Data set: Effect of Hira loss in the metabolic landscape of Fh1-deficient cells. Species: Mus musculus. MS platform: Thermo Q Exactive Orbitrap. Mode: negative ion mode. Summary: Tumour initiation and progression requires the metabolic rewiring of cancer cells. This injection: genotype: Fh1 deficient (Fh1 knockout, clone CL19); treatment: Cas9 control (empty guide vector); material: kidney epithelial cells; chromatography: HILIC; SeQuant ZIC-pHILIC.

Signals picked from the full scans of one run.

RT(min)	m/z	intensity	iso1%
9.85	318.077	1.2e5	-
9.85	124.122	1.0e5	-
9.85	194.046	1.0e5	-
9.85	256.237	9.2e4	-
9.87	84.009	6.8e5	-
9.87	308.058	3.2e5	-
9.87	111.020	1.9e5	-
9.87	115.921	1.4e5	-
9.87	224.791	1.2e5	-
9.87	433.073	7.2e4	-
9.87	171.020	6.9e4	-
9.87	182.987	6.6e4	-
9.89	320.027	4.4e5	18
9.89	114.020	3.0e5	-
9.89	327.142	2.8e5	-
9.89	277.116	1.7e5	-
9.89	96.009	1.6e5	-
9.89	214.049	7.3e4	-
9.91	113.036	6.5e5	-
9.91	168.043	3.3e5	-
9.91	378.995	1.4e5	-
9.91	95.025	1.3e5	-
9.91	123.020	7.2e4	-
9.93	299.098	2.1e5	-
9.93	185.093	8.1e4	-
9.93	139.023	7.4e4	-
9.93	180.813	7.3e4	-
9.93	199.134	7.3e4	-
9.95	321.024	2.8e5	-
9.95	342.135	1.7e5	-
9.95	256.087	8.5e4	-
9.95	335.096	7.6e4	-
9.95	190.016	6.6e4	-
9.97	397.005	3.8e5	19
9.97	166.046	8.6e4	-
9.97	347.104	7.3e4	-
9.99	305.012	4.2e5	-
9.99	253.087	3.1e5	-
9.99	125.900	2.0e5	-
9.99	266.741	1.7e5	-
9.99	111.045	8.2e4	-
10.01	85.029	3.6e5	-
10.01	403.557	3.4e5	-
10.01	268.740	1.8e5	-
10.01	334.106	1.5e5	-
10.01	404.058	8.2e4	-
10.01	264.743	7.8e4	-
10.03	219.187	9.4e4	-
10.03	78.959	8.9e4	-
10.03	222.765	7.0e4	-
10.05	114.056	1.1e5	-
10.05	152.072	6.7e4	-
10.07	103.999	7.5e5	-
10.07	808.121	1.8e5	36
10.07	171.030	8.1e4	-
10.07	250.037	7.8e4	-
10.07	311.100	7.7e4	-
10.07	270.739	7.0e4	-
10.09	154.948	5.0e5	-
10.09	252.885	3.2e5	-
10.09	292.017	3.0e5	-
10.09	343.064	2.1e5	-
10.09	313.932	1.9e5	-
10.09	377.143	1.6e5	-
10.09	206.047	1.4e5	-
10.09	155.002	1.4e5	-
10.09	272.884	1.0e5	-
10.09	142.917	9.4e4	-
10.09	412.075	9.4e4	-
10.09	191.057	9.1e4	-
10.09	166.062	8.6e4	-
10.09	166.047	7.6e4	-
10.09	138.056	7.3e4	-
10.10	136.992	7.3e5	-
10.10	235.954	4.5e5	-
10.10	181.072	3.9e5	-
10.10	328.028	3.7e5	-
10.10	254.883	3.4e5	-
10.10	80.965	3.3e5	-
10.10	173.958	2.7e5	21
10.10	220.029	2.0e5	-
10.10	247.990	1.7e5	-
10.10	411.091	1.7e5	-
10.10	312.973	1.5e5	-
10.10	134.865	1.1e5	-
10.10	311.169	1.1e5	-
10.10	248.033	8.0e4	-
10.10	141.056	7.4e4	-
10.10	310.903	6.8e4	-
10.12	194.906	6.7e5	-
10.12	208.935	5.3e5	-
10.12	199.062	4.9e5	-
10.12	159.066	4.7e5	-
10.12	80.917	4.5e5	-
10.12	201.077	4.3e5	-
10.12	164.036	4.1e5	-
10.12	78.919	4.1e5	-
10.12	185.046	3.7e5	-
10.12	227.093	3.5e5	-
10.12	210.932	2.3e5	-
10.12	225.077	2.2e5	-
10.12	172.993	2.0e5	-
10.12	239.093	1.9e5	-
10.12	196.055	1.6e5	-
10.12	145.051	1.6e5	-
10.12	174.955	1.5e5	-
10.12	286.913	1.2e5	-
10.12	140.987	8.2e4	-
10.12	332.860	8.0e4	-
10.12	233.925	7.8e4	-
10.12	217.049	7.8e4	-
10.12	197.082	7.4e4	-
10.12	88.988	7.0e4	-
10.14	95.980	3.1e5	-
10.14	189.077	2.4e5	-
10.14	170.083	2.0e5	-
10.14	231.088	2.0e5	-
10.14	254.104	1.9e5	-
10.14	132.868	1.8e5	-
10.14	217.072	1.6e5	-
10.14	170.046	1.0e5	-
10.14	245.104	1.0e5	-
10.14	140.920	1.0e5	-
10.14	262.145	9.3e4	-
10.14	110.976	9.2e4	-
10.14	445.203	7.9e4	-
10.14	230.076	6.9e4	-
10.14	275.078	6.7e4	-
10.14	277.109	6.6e4	-
10.16	187.061	6.9e5	9
10.16	154.037	4.4e5	-
10.16	215.093	2.5e5	-
10.16	269.104	2.5e5	-
10.16	175.061	2.3e5	-
10.16	226.109	2.0e5	-
10.16	311.115	1.8e5	-
10.16	183.083	1.8e5	-
10.16	178.816	1.7e5	-
10.16	224.093	1.6e5	-
10.16	113.061	1.5e5	-
10.16	155.035	1.4e5	-
10.16	181.062	1.3e5	-
10.16	185.065	1.2e5	-
10.16	257.067	1.2e5	-
10.16	188.093	1.1e5	-
10.16	270.099	1.1e5	-
10.16	176.818	1.1e5	-
10.16	126.905	1.0e5	-
10.16	295.083	9.9e4	-
10.16	198.078	9.9e4	-
10.16	132.030	9.7e4	-
10.16	229.036	8.6e4	-
10.16	186.077	8.5e4	-
10.16	258.099	8.4e4	-
10.16	325.185	7.9e4	-
10.16	155.083	7.1e4	-
10.16	366.106	6.9e4	-
10.16	124.992	6.7e4	-
10.16	344.151	6.6e4	-
10.18	293.177	7.7e5	19
10.18	355.979	7.3e5	16
10.18	216.088	3.8e5	-
10.18	241.072	3.6e5	-
10.18	156.067	3.4e5	-
10.18	125.900	2.6e5	-
10.18	310.054	1.9e5	-
10.18	211.062	1.8e5	-
10.18	386.183	1.5e5	-
10.18	170.102	9.8e4	-
10.18	174.077	9.7e4	-
10.18	127.026	8.7e4	-
10.18	168.059	8.6e4	-
10.18	126.056	8.6e4	-
10.18	200.024	8.5e4	-
10.18	176.844	8.4e4	-
10.18	241.109	8.3e4	-
10.18	212.057	7.7e4	-
10.18	239.130	7.5e4	-
10.18	377.003	7.1e4	-
10.18	154.052	7.0e4	-
10.18	325.156	6.9e4	-
10.18	336.899	6.9e4	-
10.18	136.041	6.8e4	-
10.18	261.114	6.8e4	-
10.20	279.998	6.1e5	-
10.20	182.013	5.9e5	-
10.20	232.925	5.2e5	-
10.20	116.929	3.0e5	-
10.20	285.987	2.6e5	-
10.20	444.200	2.3e5	-
10.20	293.080	2.2e5	-
10.20	486.247	2.0e5	-
10.20	145.992	1.9e5	-
10.20	238.128	1.9e5	-
10.20	195.906	1.3e5	-
10.20	307.167	1.2e5	-
10.20	461.161	1.2e5	-
10.20	172.062	1.1e5	-
10.20	223.995	1.0e5	-
10.20	362.104	9.6e4	-
10.20	144.028	9.3e4	-
10.20	281.087	9.0e4	-
10.20	228.052	8.9e4	-
10.20	363.024	7.5e4	-
10.20	227.057	7.3e4	-
10.22	217.064	8.4e5	-
10.22	279.000	8.3e5	27
10.22	286.115	5.9e5	-
10.22	315.124	4.8e5	-
10.22	309.110	4.2e5	-
10.22	284.099	3.5e5	-
10.22	337.968	2.9e5	-
10.22	294.101	2.7e5	-
10.22	164.002	2.7e5	-
10.22	321.131	2.3e5	-
10.22	105.032	2.1e5	-
10.22	203.057	1.8e5	-
10.22	115.921	1.8e5	-
10.22	216.068	1.8e5	-
10.22	259.991	1.6e5	-
10.22	127.040	1.4e5	-
10.22	251.035	1.4e5	-
10.22	446.153	1.3e5	-
10.22	137.987	1.1e5	-
10.22	209.078	1.1e5	-
10.22	241.980	1.0e5	-
10.22	255.088	8.5e4	-
10.22	442.149	7.8e4	-
10.22	269.045	7.6e4	-
10.22	173.082	7.2e4	-
10.22	168.067	7.1e4	-
10.22	526.212	7.0e4	-
10.22	203.093	6.9e4	-
10.22	435.083	6.8e4	-
10.22	266.152	6.6e4	-
10.22	253.042	6.6e4	-
10.24	174.947	1.4e5	-
10.24	210.077	1.1e5	-
10.24	272.115	9.3e4	-
10.24	299.025	7.5e4	-
10.24	202.013	7.1e4	-
10.24	330.862	6.8e4	-
10.26	324.094	1.6e5	-
10.26	202.073	1.5e5	-
10.26	194.119	1.5e5	-
10.26	277.050	9.9e4	-
10.26	102.020	8.9e4	-
10.26	187.098	7.1e4	-
10.26	261.056	6.9e4	-
10.26	404.105	6.6e4	-
10.28	265.149	4.1e5	-
10.28	201.041	2.5e5	-
10.28	141.003	2.3e5	-
10.28	71.014	1.2e5	-
10.28	328.141	7.0e4	-
10.30	102.056	5.1e5	-
10.30	189.041	4.4e5	-
10.30	388.015	2.9e5	-
10.30	152.003	2.4e5	-
10.30	242.104	2.0e5	-
10.30	223.029	1.2e5	-
10.30	117.056	9.5e4	-
10.30	194.083	9.1e4	-
10.30	434.136	8.4e4	-
10.30	315.109	8.2e4	-
10.30	271.083	7.9e4	-
10.30	182.997	7.1e4	-
10.30	327.109	7.0e4	-
10.30	126.020	6.6e4	-
10.32	326.125	2.3e5	-
10.32	172.001	1.8e5	-
10.32	664.119	1.4e5	-
10.32	213.186	9.1e4	-
10.32	330.129	8.5e4	-
10.32	446.010	7.2e4	-
10.32	313.093	6.8e4	-
10.34	306.092	5.6e5	-
10.34	388.002	3.4e5	-
10.34	259.083	2.3e5	-
10.34	125.900	2.1e5	-
10.34	296.114	2.0e5	-
10.34	125.097	1.4e5	-
10.34	419.012	1.2e5	-
10.34	379.136	1.1e5	-
10.34	166.062	8.7e4	-
10.36	406.003	1.6e5	-
10.36	653.142	1.5e5	-
10.36	167.852	1.3e5	-
10.36	228.100	9.4e4	-
10.36	572.233	8.0e4	-
10.37	446.092	7.7e5	16
10.37	328.059	6.1e5	-
10.37	517.166	3.4e5	26
10.37	80.965	3.4e5	-
10.37	386.004	3.3e5	-
10.37	444.076	2.3e5	-
10.37	404.055	2.2e5	18
10.37	225.100	1.5e5	-
10.37	239.060	1.5e5	-
10.37	543.116	1.4e5	-
10.37	478.082	1.4e5	-
10.37	254.079	1.1e5	-
10.37	236.031	1.1e5	-
10.37	177.034	8.9e4	-
10.37	260.089	8.5e4	-
10.37	87.055	8.1e4	-
10.37	78.958	7.9e4	-
10.37	73.569	7.9e4	-
10.37	301.094	6.7e4	-
10.39	172.143	2.1e5	-
10.39	240.046	1.1e5	-
10.39	128.072	7.1e4	-
10.39	732.222	6.8e4	-
10.41	288.066	3.2e5	-
10.41	146.039	2.9e5	-
10.41	262.088	1.5e5	-
10.41	231.051	1.4e5	-
10.41	76.771	1.1e5	-
10.41	135.541	9.5e4	-
10.41	636.147	8.9e4	-
10.41	129.541	8.4e4	-
10.41	245.079	7.9e4	-
10.41	189.132	6.7e4	-
10.43	343.996	7.5e5	15
10.43	425.138	1.2e5	-
10.43	143.046	9.7e4	-
10.43	94.982	8.8e4	-
10.43	197.057	7.5e4	-
10.45	306.096	7.0e5	-
10.45	98.967	1.7e5	-
10.45	153.037	1.5e5	-
10.45	102.038	8.6e4	-
10.45	361.103	8.1e4	-
10.45	153.067	7.4e4	-
10.45	421.008	7.0e4	-
10.47	121.041	2.7e5	-
10.47	824.249	1.1e5	-
10.47	73.569	1.1e5	-
10.47	497.095	9.1e4	-
10.49	110.985	5.0e5	-
10.49	75.009	3.3e5	-
10.49	295.094	3.3e5	12
10.49	147.043	3.2e5	-
10.49	635.144	3.1e5	-
10.49	315.082	2.5e5	-
10.49	125.900	2.2e5	-
10.49	219.171	1.9e5	-
10.49	809.157	1.8e5	26
10.49	249.150	1.2e5	-
10.49	244.023	8.7e4	-
10.49	164.083	8.0e4	-
10.49	153.092	7.1e4	-
10.51	168.028	4.5e5	-
10.51	320.011	3.9e5	-
10.51	357.134	3.7e5	-
10.51	335.075	1.6e5	-
10.51	260.024	1.4e5	-
10.51	245.067	1.4e5	-
10.51	183.971	9.7e4	-
10.51	246.018	8.2e4	-
10.51	245.972	7.5e4	-
10.51	258.039	6.7e4	-
10.53	73.029	4.7e5	-
10.53	146.041	4.3e5	-
10.53	78.959	2.6e5	-
10.53	418.071	1.5e5	-
10.53	257.079	1.2e5	-
10.53	146.036	1.1e5	-
10.55	275.089	4.4e5	-
10.55	488.163	3.9e5	23
10.55	266.941	1.9e5	-
10.55	188.963	1.9e5	-
10.55	475.113	1.4e5	-
10.55	307.115	1.3e5	-
10.57	116.035	1.5e5	-
10.57	397.989	1.2e5	-
10.57	88.988	7.3e4	-
10.57	657.126	7.3e4	-
10.59	267.073	1.2e5	-
10.59	99.045	9.0e4	-
10.59	426.037	7.2e4	-
10.61	306.101	2.0e5	-
10.61	538.148	1.7e5	-
10.61	539.148	1.4e5	-
10.62	188.057	8.9e5	8
10.62	174.089	4.7e5	-
10.62	131.083	2.8e5	-
10.62	381.204	1.3e5	-
10.62	232.060	1.1e5	-
10.62	216.060	1.1e5	-
10.62	167.054	7.7e4	-
10.64	247.094	3.6e5	-
10.64	125.900	2.2e5	-
10.64	187.073	1.8e5	-
10.64	217.036	1.3e5	-
10.66	198.992	1.3e5	-
10.66	411.091	8.1e4	-
10.68	204.052	2.0e5	-
10.68	312.973	1.3e5	-
10.68	206.047	1.2e5	-
